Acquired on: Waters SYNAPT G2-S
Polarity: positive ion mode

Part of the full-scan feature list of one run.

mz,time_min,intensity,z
293.207,9.45,3.1e2,-
533.217,9.45,2.9e2,-
199.181,9.53,1.3e3,-
114.066,9.53,1.2e3,-
467.297,9.53,9.3e2,-
445.167,9.53,8.5e2,-
220.112,9.53,8.5e2,-
319.260,9.53,7.0e2,-
401.150,9.53,7.0e2,-
350.257,9.53,6.3e2,-
333.152,9.53,5.1e2,-
153.066,9.53,3.9e2,-
338.341,9.53,3.9e2,-
329.208,9.53,3.9e2,-
608.783,9.53,3.6e2,-
335.218,9.53,2.9e2,-
691.486,9.53,2.7e2,-
359.210,9.53,2.5e2,-
427.244,9.59,2.1e3,-
171.149,9.59,2.0e3,-
443.218,9.59,1.5e3,-
343.130,9.59,8.7e2,-
138.055,9.59,6.8e2,-
647.450,9.59,6.7e2,-
559.379,9.59,5.3e2,-
664.514,9.59,4.6e2,-
603.402,9.59,4.5e2,-
420.882,9.59,4.4e2,-
247.167,9.59,3.8e2,-
245.135,9.59,2.8e2,-
357.147,9.59,2.3e2,-
256.263,9.67,2.3e3,-
327.100,9.67,2.2e3,-
405.171,9.67,9.3e2,-
236.167,9.67,8.5e2,-
343.074,9.67,8.5e2,-
185.115,9.67,7.7e2,-
381.109,9.67,7.3e2,-
201.110,9.67,5.8e2,-
379.112,9.67,5.5e2,-
114.092,9.67,5.0e2,-
251.125,9.67,3.9e2,-
241.178,9.67,3.8e2,-
343.172,9.67,3.2e2,-
179.118,9.67,2.2e2,-
381.261,9.72,6.6e2,-
157.084,9.72,5.9e2,-
449.198,9.72,5.7e2,-
329.226,9.72,5.5e2,-
447.101,9.72,4.7e2,-
185.889,9.72,4.7e2,-
399.248,9.72,3.9e2,-
515.353,9.72,3.8e2,-
404.824,9.72,3.7e2,-
359.104,9.72,3.5e2,-
121.039,9.72,3.2e2,-
149.023,9.72,3.0e2,-
282.221,9.80,2.2e3,-
558.092,9.80,1.8e3,-
522.597,9.80,1.7e3,-
427.302,9.80,1.4e3,-
536.162,9.80,1.1e3,-
226.159,9.80,5.0e2,-
369.260,9.80,5.0e2,-
193.132,9.80,4.7e2,-
621.272,9.80,3.7e2,-
305.156,9.80,3.6e2,-
456.839,9.80,3.4e2,-
347.293,9.80,2.8e2,-
202.861,9.80,2.7e2,-
258.137,9.80,2.7e2,-
200.863,9.86,1.7e3,-
481.312,9.86,1.4e3,-
383.276,9.86,1.3e3,-
609.358,9.86,1.2e3,-
174.128,9.86,1.1e3,-
207.111,9.86,8.5e2,-
350.252,9.86,4.4e2,-
139.097,9.86,3.9e2,-
611.181,9.86,3.2e2,-
592.808,9.86,2.4e2,-
250.178,9.92,1.5e3,-
187.126,9.92,1.3e3,-
362.302,9.92,8.0e2,-
339.249,9.92,6.8e2,-
336.837,9.92,6.0e2,-
471.328,9.92,4.9e2,-
457.269,9.92,3.7e2,-
410.851,9.92,3.4e2,-
705.129,9.92,3.2e2,-
133.076,9.92,3.1e2,-
249.145,9.92,3.1e2,-
452.832,9.92,2.7e2,-
339.158,9.92,2.7e2,-
631.113,9.92,2.5e2,-
171.100,10.00,1.4e3,-
252.876,10.00,1.1e3,-
589.426,10.00,1.0e3,-
320.863,10.00,8.9e2,-
268.850,10.00,8.9e2,-
164.118,10.00,5.3e2,-
152.023,10.00,4.8e2,-
761.574,10.00,4.6e2,-
598.834,10.00,3.6e2,-
684.199,10.00,3.2e2,-
473.306,10.00,2.6e2,-
360.243,10.06,1.2e3,-
230.142,10.06,9.5e2,-
216.837,10.06,9.3e2,-
224.029,10.06,7.6e2,-
285.130,10.06,5.6e2,-
137.071,10.06,5.4e2,-
352.808,10.06,4.4e2,-
313.235,10.06,4.2e2,-
612.181,10.06,3.2e2,-
537.349,10.06,2.8e2,-
166.084,10.14,1.9e3,-
261.110,10.14,1.7e3,-
761.564,10.14,1.5e3,-
465.315,10.14,1.4e3,-
745.592,10.14,1.4e3,1
441.295,10.14,1.1e3,-
213.146,10.14,1.0e3,-
162.103,10.14,1.0e3,-
182.058,10.14,8.5e2,-
771.607,10.14,8.2e2,-
111.092,10.14,7.1e2,-
289.154,10.14,6.2e2,-
176.118,10.14,5.6e2,-
788.584,10.14,5.3e2,-
303.104,10.14,4.9e2,-
495.329,10.14,4.4e2,-
271.115,10.14,4.2e2,-
787.583,10.14,4.2e2,-
225.111,10.14,3.8e2,-
329.193,10.14,3.4e2,-
347.130,10.14,3.3e2,-
221.116,10.14,3.0e2,-
259.080,10.14,2.9e2,-
152.081,10.14,2.5e2,-
352.800,10.14,2.5e2,-
388.393,10.14,2.4e2,-
103.076,10.14,2.4e2,-
329.157,10.14,1.8e2,-
455.331,10.19,9.3e2,-
187.095,10.19,7.2e2,-
514.872,10.19,6.5e2,-
148.112,10.19,4.8e2,-
232.811,10.19,4.1e2,-
577.244,10.19,4.0e2,-
163.123,10.19,2.5e2,-
691.495,10.27,1.5e3,-
284.294,10.27,1.4e3,-
152.118,10.27,6.4e2,-
363.248,10.27,5.7e2,-
136.021,10.27,5.2e2,-
175.131,10.27,4.7e2,-
318.123,10.27,4.4e2,-
286.952,10.27,4.2e2,-
530.845,10.27,3.7e2,-
277.104,10.27,3.4e2,-
261.145,10.27,2.3e2,-
244.121,10.27,2.1e2,-
271.188,10.33,1.0e3,-
218.108,10.33,7.7e2,-
258.279,10.33,6.8e2,-
366.139,10.33,6.7e2,-
245.136,10.33,5.1e2,-
489.192,10.33,4.9e2,-
540.797,10.33,3.2e2,-
218.919,10.33,2.6e2,-
128.953,10.33,2.6e2,-
191.118,10.33,2.4e2,-
174.102,10.33,2.3e2,-
383.312,10.39,2.3e3,-
427.337,10.39,1.2e3,-
339.286,10.39,8.1e2,-
355.283,10.39,7.2e2,-
382.315,10.39,6.3e2,-
397.291,10.39,5.0e2,-
284.824,10.39,5.0e2,-
362.150,10.39,4.0e2,-
168.113,10.39,3.7e2,-
262.112,10.39,3.2e2,-
493.223,10.39,2.8e2,-
422.881,10.39,2.5e2,-
203.129,10.39,2.0e2,-
255.120,10.47,6.8e2,-
663.461,10.47,4.5e2,-
472.812,10.47,4.0e2,-
228.233,10.47,3.6e2,-
343.171,10.47,3.5e2,-
147.092,10.47,3.4e2,-
191.129,10.47,3.3e2,-
333.333,10.47,3.2e2,-
250.870,10.47,3.1e2,-
557.090,10.47,2.9e2,-
179.064,10.53,1.2e3,-
150.103,10.53,7.4e2,-
343.132,10.53,6.0e2,-
259.115,10.53,5.8e2,-
180.113,10.53,3.9e2,-
588.805,10.53,3.7e2,-
189.051,10.53,3.2e2,-
184.112,10.53,3.0e2,-
549.411,10.61,7.3e2,-
285.203,10.61,6.2e2,-
786.820,10.61,4.3e2,-
221.163,10.61,2.8e2,-
199.095,10.61,2.5e2,-
705.512,10.66,1.9e3,-
361.146,10.66,1.5e3,-
394.873,10.66,1.1e3,-
289.126,10.66,6.4e2,-
802.793,10.66,4.6e2,-
304.300,10.66,4.6e2,-
640.818,10.66,4.0e2,-
134.097,10.66,3.1e2,-
561.358,10.66,3.0e2,-
380.899,10.66,2.7e2,-
465.173,10.66,2.4e2,-
354.896,10.66,2.4e2,-
631.112,10.66,2.4e2,-
166.134,10.66,2.0e2,-
718.835,10.74,7.1e2,-
150.977,10.74,5.1e2,-
132.078,10.74,4.4e2,-
325.272,10.74,4.4e2,-
329.228,10.74,4.3e2,-
307.189,10.74,4.2e2,-
770.849,10.74,3.6e2,-
409.271,10.80,2.3e3,-
257.136,10.80,1.3e3,-
301.162,10.80,9.3e2,-
838.837,10.80,4.1e2,-
318.127,10.80,3.3e2,-
682.792,10.80,3.3e2,-
138.092,10.80,3.3e2,-
802.805,10.80,3.0e2,-
155.154,10.80,2.5e2,-
338.108,10.80,2.2e2,-
245.099,10.86,1.2e3,-
271.151,10.86,1.0e3,-
233.078,10.86,8.9e2,-
166.097,10.86,7.5e2,-
107.061,10.86,4.2e2,-
734.814,10.86,3.8e2,-
612.179,10.86,3.6e2,-
292.073,10.86,3.2e2,-
215.089,10.94,8.2e2,-
230.144,10.94,7.6e2,-
236.168,10.94,6.6e2,-
151.097,10.94,3.2e2,-
614.809,10.94,3.0e2,-
705.502,10.94,2.8e2,-
332.211,10.94,2.6e2,-
377.174,10.94,2.6e2,-
172.098,10.94,2.4e2,-
339.158,10.94,1.8e2,-
375.213,10.99,1.4e3,-
259.151,10.99,4.5e2,-
190.097,10.99,3.8e2,-
488.873,10.99,3.1e2,-
185.890,10.99,2.8e2,-
336.129,10.99,2.7e2,-
144.928,10.99,2.7e2,-
219.109,10.99,2.5e2,-
159.093,10.99,2.1e2,-
249.147,10.99,1.8e2,-
338.342,11.07,2.3e3,-
598.833,11.07,5.8e2,-
666.821,11.07,5.2e2,-
402.356,11.07,5.2e2,-
231.084,11.07,2.4e2,-
273.094,11.13,1.8e3,-
201.073,11.13,1.3e3,-
329.192,11.13,4.5e2,-
692.832,11.13,3.0e2,-
289.069,11.13,2.6e2,-
316.179,11.13,1.9e2,-
582.399,11.21,1.6e3,2
158.096,11.21,1.0e3,-
174.082,11.21,6.5e2,-
236.166,11.21,5.5e2,-
181.108,11.21,4.3e2,-
313.162,11.21,3.6e2,-
189.051,11.21,3.4e2,-
621.270,11.21,2.8e2,-
164.082,11.21,2.8e2,-
410.855,11.21,2.8e2,-
658.795,11.21,2.6e2,-
540.802,11.21,2.2e2,-
367.152,11.27,1.8e3,1
123.092,11.27,1.4e3,-
818.778,11.27,4.0e2,-
273.130,11.27,3.5e2,-
350.256,11.27,3.5e2,-
347.130,11.27,3.4e2,-
171.063,11.27,2.9e2,-
121.076,11.27,2.5e2,-
399.249,11.27,2.1e2,-
138.103,11.32,1.0e3,-
136.112,11.32,8.8e2,-
229.107,11.32,4.5e2,-
719.522,11.32,4.4e2,-
153.102,11.32,4.1e2,-
161.107,11.32,4.0e2,-
614.810,11.32,3.5e2,-
164.107,11.32,3.2e2,-
353.209,11.32,2.9e2,-
249.048,11.32,2.6e2,-
190.134,11.32,2.0e2,-
383.125,11.40,9.5e2,-
331.208,11.40,7.7e2,-
270.977,11.40,4.4e2,-
640.816,11.40,4.0e2,-
682.797,11.40,4.0e2,-
370.867,11.40,3.5e2,-
369.297,11.40,3.4e2,-
333.332,11.40,3.4e2,-
770.843,11.40,2.7e2,-
373.218,11.46,5.1e2,-
333.098,11.46,4.6e2,-
818.767,11.46,4.0e2,-
750.773,11.46,3.9e2,-
454.830,11.46,3.5e2,-
572.830,11.46,3.4e2,-
221.163,11.46,3.3e2,-
231.098,11.46,3.1e2,-
233.139,11.46,2.4e2,-
349.182,11.46,2.2e2,-
279.193,11.46,2.2e2,-
274.170,11.54,5.6e2,-
337.236,11.54,5.2e2,-
634.870,11.54,4.8e2,-
708.809,11.54,3.7e2,-
307.186,11.54,3.6e2,-
103.075,11.54,3.5e2,-
317.137,11.54,3.5e2,-
124.923,11.54,3.3e2,-
175.098,11.54,3.2e2,-
675.517,11.54,3.1e2,-
166.951,11.54,2.4e2,-
766.761,11.54,2.3e2,-
691.487,11.60,4.5e2,-
151.087,11.60,4.0e2,-
293.170,11.60,3.7e2,-
504.845,11.60,3.7e2,-
845.696,11.60,3.7e2,-
190.097,11.60,3.6e2,-
191.129,11.60,3.6e2,-
776.791,11.60,3.4e2,-
368.426,11.60,3.3e2,-
192.113,11.60,3.3e2,-
277.103,11.60,3.2e2,-
831.680,11.60,2.8e2,-
803.646,11.60,2.8e2,-
299.110,11.60,2.8e2,-
312.258,11.60,2.6e2,-
691.502,11.60,2.5e2,-
490.910,11.60,2.3e2,-
228.231,11.60,2.2e2,-
598.839,11.68,6.4e2,-
650.854,11.68,5.7e2,-
640.820,11.68,4.6e2,-
401.140,11.68,4.3e2,-
305.156,11.68,3.5e2,-
398.238,11.68,3.0e2,-
540.796,11.68,2.8e2,-
533.221,11.68,2.7e2,-
338.109,11.68,2.6e2,-
143.960,11.68,2.1e2,-
110.071,11.73,8.0e2,-
718.833,11.73,5.8e2,-
802.794,11.73,5.5e2,-
750.784,11.73,4.8e2,-
430.387,11.73,4.7e2,-
201.108,11.73,4.4e2,-
178.134,11.73,4.3e2,-
760.218,11.73,4.2e2,-
656.790,11.73,3.7e2,-
277.105,11.73,2.7e2,-
166.134,11.73,2.5e2,-
357.146,11.79,1.8e3,1
122.096,11.79,1.5e3,-
213.110,11.79,1.5e3,-
333.094,11.79,5.8e2,-
637.964,11.79,5.8e2,-
239.089,11.79,5.7e2,-
125.071,11.79,5.5e2,-
149.082,11.79,5.2e2,-
780.145,11.79,5.1e2,-
758.218,11.79,4.9e2,-
181.095,11.79,4.2e2,-
441.108,11.79,4.2e2,-
425.134,11.79,3.5e2,-
489.193,11.79,3.3e2,-
333.335,11.79,3.1e2,-
138.092,11.79,2.9e2,-
430.239,11.79,2.8e2,-
